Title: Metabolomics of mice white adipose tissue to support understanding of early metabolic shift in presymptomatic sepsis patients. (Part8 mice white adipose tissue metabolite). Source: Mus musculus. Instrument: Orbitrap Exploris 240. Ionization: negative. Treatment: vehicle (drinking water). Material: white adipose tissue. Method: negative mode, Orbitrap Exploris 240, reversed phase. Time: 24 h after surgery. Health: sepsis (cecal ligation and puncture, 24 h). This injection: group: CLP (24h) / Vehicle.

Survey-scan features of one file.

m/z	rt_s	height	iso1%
531.970	333	4.3e4	-
465.983	333	4.3e4	-
503.100	333	3.9e4	-
319.994	333	3.9e4	-
621.914	333	3.8e4	-
474.977	333	3.1e4	-
385.032	334	1.6e5	-
431.038	334	9.8e4	-
339.838	334	9.7e4	-
334.960	334	6.1e4	-
334.035	334	4.5e4	-
366.131	334	3.9e4	-
265.004	335	1.7e5	-
550.111	335	1.6e5	-
289.945	335	1.5e5	-
123.902	335	1.4e5	-
376.982	335	1.4e5	-
467.933	335	1.1e5	-
288.937	335	1.1e5	-
291.942	335	1.0e5	-
300.962	335	8.8e4	-
455.933	335	8.7e4	-
254.976	335	8.3e4	-
158.908	335	7.2e4	-
377.989	335	7.0e4	-
290.934	335	5.7e4	-
318.013	335	5.0e4	-
630.866	335	4.9e4	-
210.950	335	4.5e4	-
146.931	335	4.0e4	-
253.967	335	3.6e4	-
256.955	335	1.3e5	-
172.830	336	1.0e5	-
228.960	336	3.6e4	-
197.808	337	9.8e4	-
195.811	337	9.0e4	-
199.899	337	8.4e4	-
466.793	337	3.7e4	-
344.866	337	3.6e4	-
199.805	337	5.1e4	-
259.816	337	3.4e4	-
255.822	338	8.3e4	-
258.146	338	4.4e4	-
246.965	338	4.2e4	-
221.842	340	1.8e5	-
396.127	341	9.7e4	-
279.135	341	8.9e4	-
340.836	341	3.7e4	-
217.119	342	1.9e5	-
163.847	344	2.1e5	-
209.834	344	1.9e5	-
129.867	344	1.3e5	-
187.873	344	1.1e5	-
252.916	344	9.4e4	-
123.878	344	9.3e4	-
165.844	344	8.3e4	-
189.870	344	8.2e4	-
119.908	344	5.7e4	-
157.863	344	4.1e4	-
285.853	344	3.8e4	-
265.890	344	3.5e4	-
161.850	344	1.8e5	-
265.851	344	7.6e4	-
496.790	344	3.6e4	-
257.913	345	7.8e4	-
453.786	345	7.5e4	-
244.130	345	7.0e4	-
242.888	346	6.4e4	-
143.884	346	4.8e4	-
171.879	346	3.5e4	-
494.790	346	9.2e4	-
226.900	346	6.1e4	-
465.787	347	8.9e4	-
611.717	347	4.0e4	-
317.020	348	1.9e5	-
258.146	348	1.3e5	-
88.040	348	1.2e5	-
822.400	348	8.1e4	49
329.998	348	6.4e4	-
98.907	348	5.5e4	-
385.008	348	4.6e4	-
344.965	348	1.6e5	-
304.996	348	5.2e4	-
365.974	348	3.6e4	-
402.980	348	3.6e4	-
669.790	349	6.1e4	-
187.109	351	5.6e4	-
185.884	351	4.6e4	-
223.840	351	3.9e4	-
595.358	352	1.5e5	-
656.715	352	7.9e4	31
153.913	352	6.8e4	-
309.856	352	3.5e4	-
263.866	352	3.4e4	-
511.793	353	1.2e5	-
223.902	353	1.1e5	-
133.907	353	1.0e5	-
236.930	353	9.3e4	-
91.912	353	7.9e4	-
102.934	353	6.8e4	-
283.856	353	6.3e4	-
119.907	353	5.7e4	-
122.894	353	5.1e4	-
275.919	353	4.6e4	-
231.135	354	1.8e5	-
325.987	354	6.2e4	-
336.016	354	3.9e4	-
157.872	355	1.9e5	-
315.958	355	7.3e4	-
317.954	355	5.0e4	-
267.848	355	4.7e4	-
408.789	355	3.2e4	-
295.882	357	3.9e4	-
257.819	357	9.1e4	-
229.156	357	7.7e4	-
93.035	357	5.9e4	-
308.864	360	7.9e4	-
361.999	360	4.1e4	-
298.835	361	4.7e4	-
498.785	361	4.1e4	-
227.104	362	6.7e4	-
213.873	362	8.2e4	-
285.909	362	4.9e4	-
237.931	362	3.5e4	-
219.863	363	1.5e5	-
228.846	363	1.1e5	-
230.843	363	7.0e4	-
233.097	364	9.9e4	-
251.104	364	1.5e5	-
129.056	364	1.2e5	-
319.984	364	4.8e4	-
214.880	364	4.2e4	-
231.871	365	1.1e5	-
309.955	365	3.2e4	-
278.115	366	6.2e4	-
334.144	366	4.7e4	-
184.856	366	3.1e4	-
171.012	367	1.2e5	-
242.852	367	5.1e4	-
174.829	367	5.1e4	-
189.858	367	1.4e5	-
330.204	367	1.3e5	-
168.836	367	1.1e5	-
210.885	367	6.2e4	-
325.833	367	4.6e4	-
364.049	367	3.8e4	-
336.018	367	3.3e4	-
288.157	368	1.3e5	-
346.162	368	6.3e4	-
318.798	368	5.7e4	-
265.877	368	4.2e4	-
201.124	368	3.4e4	-
261.128	369	6.7e4	-
134.875	369	4.1e4	-
178.904	369	3.9e4	-
203.082	370	6.9e4	-
190.054	371	6.4e4	-
145.051	371	4.5e4	-
185.845	372	1.8e5	-
235.109	372	1.4e5	-
251.949	372	1.2e5	-
241.921	372	1.2e5	-
243.917	372	6.3e4	-
141.868	372	6.1e4	-
130.875	372	4.7e4	-
158.847	372	4.0e4	-
261.864	372	4.0e4	-
243.033	372	3.8e4	-
397.880	372	3.6e4	-
265.119	373	2.1e5	-
164.836	373	1.8e5	-
238.858	373	1.3e5	-
644.290	373	1.1e5	-
240.855	373	9.0e4	-
193.839	373	4.0e4	-
330.167	373	3.1e4	-
309.955	373	7.0e4	-
319.984	373	6.3e4	-
264.957	373	6.1e4	-
274.986	373	5.0e4	-
254.929	373	4.3e4	-
187.842	373	3.5e4	-
170.833	374	1.6e5	-
275.880	374	6.1e4	-
210.867	375	5.6e4	-
191.843	375	3.4e4	-
213.023	375	3.1e4	-
293.114	376	1.6e5	-
222.985	376	3.4e4	-
201.889	377	2.0e5	-
238.875	377	1.8e5	-
148.879	377	1.5e5	-
119.908	377	1.5e5	-
224.895	377	1.2e5	-
203.886	377	1.2e5	-
279.906	377	1.1e5	-
289.934	377	8.8e4	-
101.934	377	7.2e4	-
240.872	377	7.1e4	-
115.921	377	6.4e4	-
163.897	377	6.2e4	-
159.896	377	5.9e4	-
150.876	377	5.7e4	-
134.895	377	4.1e4	-
191.860	377	4.0e4	-
216.870	377	3.6e4	-
269.877	377	3.6e4	-
193.857	377	3.4e4	-
136.902	377	3.3e4	-
133.907	377	9.0e4	-
143.865	377	4.0e4	-
291.885	378	1.3e5	-
293.884	378	1.1e5	-
302.913	378	3.1e4	-
303.912	379	1.1e5	-
282.989	379	5.2e4	-
374.078	379	2.0e5	-
364.049	379	1.8e5	-
158.082	379	3.9e4	-
197.890	380	1.5e5	-
516.232	381	1.3e5	-
212.882	381	4.6e4	-
165.019	382	9.3e4	-
324.835	382	5.1e4	-
121.029	382	4.8e4	-
252.830	382	4.3e4	-
339.807	382	3.7e4	-
275.906	383	5.3e4	-
136.872	383	5.0e4	-
948.955	384	8.8e4	78
159.897	384	4.8e4	-
213.915	385	1.9e5	-
185.875	385	5.5e4	-
214.867	385	4.1e4	-
169.925	386	8.9e4	-
428.194	386	9.1e4	-
293.151	388	8.9e4	-
102.934	388	5.5e4	-
153.900	388	1.4e5	-
213.964	388	1.3e5	-
262.858	388	3.8e4	-
195.874	389	7.8e4	-
243.172	389	7.0e4	-
178.880	389	5.2e4	-
269.975	390	7.8e4	-
235.858	390	7.4e4	-
155.897	390	5.0e4	-
316.801	391	8.4e4	-
261.128	391	8.2e4	-
271.166	391	6.1e4	-
174.865	391	4.9e4	-
151.040	392	5.4e4	-
257.049	392	5.1e4	-
398.034	392	4.5e4	-
317.924	392	1.2e5	-
307.895	392	8.5e4	-
137.024	393	1.8e5	-
327.952	393	1.5e5	-
599.274	393	1.1e5	72
313.973	393	6.4e4	-
891.439	394	1.2e5	169
250.884	394	5.3e4	-
289.895	394	3.9e4	-
330.204	395	8.4e4	-
663.811	395	7.8e4	-
297.827	395	6.6e4	-
195.913	396	3.2e4	-
248.904	396	1.2e5	-
233.861	396	1.1e5	-
157.899	396	9.6e4	-
388.094	396	7.6e4	-
378.065	396	6.1e4	-
300.193	396	6.0e4	-
238.937	396	3.9e4	-
281.903	396	3.3e4	-
371.266	397	6.0e4	-
303.926	397	4.4e4	-
209.923	397	3.3e4	-
239.903	398	1.9e5	-
138.907	398	1.6e5	-
163.929	398	1.1e5	-
714.880	398	1.0e5	70
399.273	398	6.7e4	-
556.720	398	4.1e4	-
505.801	398	3.1e4	-
327.831	398	3.6e4	-
134.914	398	3.3e4	-
146.935	398	3.3e4	-
243.890	399	1.7e5	-
219.951	399	5.3e4	-
226.892	399	3.5e4	-
124.886	400	3.8e4	-
193.877	400	2.0e5	-
92.920	400	1.1e5	-
435.225	400	5.3e4	-
159.066	400	5.2e4	-
248.887	401	1.7e5	-
211.018	401	4.9e4	-
358.198	402	1.1e5	-
388.094	402	7.9e4	-
330.204	402	1.4e5	-
270.971	402	5.5e4	-
341.935	402	5.5e4	-
199.887	402	5.1e4	-
152.978	402	5.0e4	-
136.984	402	3.3e4	-
245.887	403	6.9e4	-
204.897	403	5.9e4	-
154.974	403	4.1e4	-
206.855	403	3.2e4	-
151.884	404	6.1e4	-
692.325	404	9.8e4	-
331.907	404	3.4e4	-
364.188	404	3.3e4	-
121.029	405	1.2e5	-
452.239	405	7.3e4	-
394.817	405	3.1e4	-
401.240	406	6.8e4	-
374.222	406	6.2e4	-
890.397	406	3.3e4	-
119.908	406	1.1e5	-
130.944	406	1.0e5	-
207.012	406	8.5e4	-
163.897	406	6.1e4	-
422.078	407	5.8e4	-
214.926	407	4.1e4	-
604.800	407	3.9e4	-
168.989	408	9.3e4	-
974.820	408	8.1e4	-
102.934	408	4.5e4	-
159.066	408	3.9e4	-
762.396	408	6.2e4	-
94.917	408	3.3e4	-
328.224	409	1.4e5	-
442.217	409	6.6e4	-
149.887	410	1.7e5	-
253.919	410	1.3e5	-
197.963	410	1.1e5	-
192.993	410	1.9e5	-
378.167	410	1.1e5	-
314.209	410	9.4e4	-
271.065	410	4.8e4	-
234.924	411	1.1e5	-
377.041	411	9.0e4	-
331.036	411	7.3e4	-
422.078	411	7.0e4	-
367.012	411	6.4e4	-
412.050	411	5.1e4	-
236.979	412	9.9e4	-
300.193	412	5.5e4	-
301.914	412	1.3e5	-
357.948	412	8.3e4	-
311.943	412	7.9e4	-
347.919	412	7.9e4	-
329.953	412	6.3e4	-
328.995	412	5.3e4	-
271.893	413	4.7e4	-
278.159	413	4.3e4	-
703.869	414	6.9e4	-
289.141	414	1.8e5	-
357.214	414	1.2e5	-
243.135	414	1.1e5	-
213.994	414	9.8e4	-
275.994	414	7.9e4	-
279.112	414	5.8e4	-
198.113	414	4.4e4	-
203.074	414	3.9e4	-
199.059	414	3.6e4	-
157.068	415	1.6e5	-
265.965	415	1.1e5	-
271.136	415	1.0e5	-
230.996	415	6.4e4	-
255.936	415	5.8e4	-
220.967	415	5.2e4	-
156.071	415	4.0e4	-
257.933	415	3.8e4	-
462.186	416	1.9e5	-
220.896	416	5.5e4	-
360.196	416	4.1e4	-
159.916	417	1.1e5	-
271.929	417	7.0e4	-
274.166	417	6.3e4	-
330.204	417	4.6e4	-
384.175	418	2.0e5	-
683.845	418	1.8e5	66
333.178	418	9.0e4	-
306.159	418	3.8e4	-
270.182	418	3.7e4	-
316.188	418	3.6e4	-
514.325	418	6.1e4	-
565.322	418	4.9e4	-
372.214	418	4.4e4	-
165.056	418	3.8e4	-
487.306	418	3.6e4	-
763.940	419	7.2e4	77
101.981	419	5.3e4	-
102.934	419	4.7e4	-
344.219	419	3.9e4	-
456.233	420	1.3e5	18
752.335	420	1.2e5	76
